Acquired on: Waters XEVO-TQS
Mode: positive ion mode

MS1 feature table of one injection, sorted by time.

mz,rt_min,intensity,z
178.403,2.00,2.7e6,-
179.683,2.00,2.2e6,-
161.441,2.06,4.0e6,-
268.079,2.06,3.0e6,-
162.785,2.06,1.4e6,-
137.182,2.16,4.4e6,-
136.862,2.16,3.9e6,-
336.632,2.16,2.7e6,-
136.606,2.16,2.0e6,-
58.964,2.16,1.9e6,-
165.729,2.16,1.4e6,-
267.439,2.21,2.3e6,-
395.007,2.21,1.6e6,-
180.067,2.27,2.5e6,-
162.273,2.37,4.7e6,-
179.427,2.43,3.2e6,-
179.747,2.43,2.3e6,-
179.619,2.43,1.8e6,-
337.336,2.43,1.1e6,-
154.976,2.48,1.4e6,-
394.687,2.48,1.2e6,-
143.967,2.53,2.2e6,-
395.199,2.53,1.8e6,-
123.676,2.58,4.3e6,-
537.810,2.58,2.8e6,-
394.943,2.58,2.0e6,-
394.815,2.58,1.8e6,-
119.323,2.64,2.7e6,-
159.457,2.64,2.6e6,-
119.067,2.69,4.4e6,-
118.811,2.69,3.0e6,-
159.649,2.69,2.6e6,-
118.683,2.69,2.6e6,-
144.095,2.69,2.5e6,-
143.903,2.69,2.2e6,-
537.938,2.69,1.7e6,-
144.159,2.69,1.5e6,-
165.153,2.74,4.4e6,-
119.259,2.74,4.1e6,-
160.033,2.74,3.6e6,-
